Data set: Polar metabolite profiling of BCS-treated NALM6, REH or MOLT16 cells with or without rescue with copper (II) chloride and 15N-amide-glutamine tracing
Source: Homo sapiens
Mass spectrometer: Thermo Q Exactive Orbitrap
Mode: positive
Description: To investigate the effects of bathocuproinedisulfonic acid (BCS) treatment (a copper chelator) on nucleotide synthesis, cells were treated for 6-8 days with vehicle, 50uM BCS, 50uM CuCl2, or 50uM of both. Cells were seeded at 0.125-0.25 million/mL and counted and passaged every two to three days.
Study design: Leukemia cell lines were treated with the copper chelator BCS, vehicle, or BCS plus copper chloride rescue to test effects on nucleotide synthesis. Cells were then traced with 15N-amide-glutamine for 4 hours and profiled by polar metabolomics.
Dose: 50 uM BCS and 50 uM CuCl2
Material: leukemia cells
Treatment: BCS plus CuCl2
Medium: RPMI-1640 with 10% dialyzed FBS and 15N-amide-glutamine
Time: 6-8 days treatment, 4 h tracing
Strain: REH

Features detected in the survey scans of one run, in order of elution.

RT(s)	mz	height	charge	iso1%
479	198.089	1.9e5	-	-
479	387.122	1.5e5	-	-
479	424.108	1.4e5	-	-
479	207.061	1.4e5	-	-
479	379.097	1.3e5	-	-
479	346.123	1.2e5	-	-
479	151.097	1.1e5	-	-
479	198.149	1.1e5	-	-
479	343.073	1.0e5	-	-
479	338.341	9.1e4	-	-
479	276.118	8.8e4	-	-
481	403.097	6.3e5	-	-
481	311.107	4.1e5	-	-
481	339.080	1.6e5	-	-
481	296.071	1.5e5	-	-
481	455.087	1.4e5	-	-
481	252.096	1.1e5	-	-
481	288.118	1.0e5	-	-
481	102.128	8.3e4	-	-
482	245.126	1.9e5	-	-
482	385.126	1.6e5	-	-
482	370.073	1.5e5	-	-
482	406.097	1.4e5	-	-
482	204.050	1.2e5	-	-
482	186.040	1.1e5	-	-
482	379.133	1.0e5	-	-
482	330.080	1.0e5	-	-
484	348.091	4.9e5	-	-
484	448.119	3.8e5	-	-
484	367.015	2.7e5	-	-
484	302.242	1.4e5	-	-
484	220.101	1.3e5	-	-
485	245.076	9.2e5	-	-
485	525.147	7.3e5	1	27
485	346.086	5.3e5	-	-
485	74.024	1.2e5	-	-
487	247.128	3.2e5	-	-
487	123.041	2.1e5	-	-
487	224.076	1.3e5	-	-
487	444.124	1.3e5	-	-
487	333.061	1.2e5	-	-
487	313.142	1.0e5	-	-
488	149.027	7.9e5	-	-
488	234.097	7.7e5	1	12
488	810.129	5.3e5	-	-
488	417.113	3.9e5	-	-
488	422.031	2.3e5	-	-
488	788.610	1.6e5	-	-
488	139.123	1.5e5	-	-
488	150.027	1.4e5	-	-
488	167.053	1.2e5	-	-
488	242.113	1.1e5	-	-
490	375.101	2.5e5	-	-
490	520.105	2.1e5	-	-
490	402.093	1.9e5	-	-
490	474.081	1.7e5	-	-
490	154.044	1.7e5	-	-
491	307.039	3.0e5	-	-
491	163.133	1.5e5	-	-
491	322.112	1.2e5	-	-
493	230.065	7.5e5	-	-
493	377.117	6.9e5	-	-
493	149.035	5.7e5	-	-
493	280.114	3.8e5	-	-
493	375.082	3.7e5	-	-
493	109.040	3.3e5	-	-
493	384.091	2.8e5	-	-
493	81.045	2.4e5	-	-
493	274.092	2.3e5	-	-
493	140.071	1.8e5	-	-
493	397.065	1.7e5	-	-
493	367.133	1.6e5	-	-
493	138.032	1.6e5	-	-
493	221.065	1.5e5	-	-
493	753.094	1.3e5	-	-
493	189.197	1.2e5	-	-
493	442.108	1.2e5	-	-
493	305.133	1.1e5	-	-
493	388.134	9.0e4	-	-
494	123.055	9.2e5	-	-
494	204.064	8.2e5	-	-
494	252.107	5.3e5	-	-
494	216.050	5.2e5	-	-
494	237.108	5.1e5	-	-
494	243.047	3.7e5	-	-
494	186.053	3.6e5	-	-
494	248.095	2.8e5	-	-
494	215.055	2.5e5	-	-
494	279.117	2.3e5	-	-
494	241.022	1.7e5	-	-
494	278.026	1.7e5	-	-
494	168.042	1.5e5	-	-
494	249.079	1.5e5	-	-
494	246.097	1.3e5	-	-
494	301.065	1.1e5	-	-
496	172.061	7.7e5	-	-
496	271.092	7.0e5	-	-
496	344.089	5.0e5	-	-
496	347.087	4.7e5	-	-
496	306.128	2.3e5	-	-
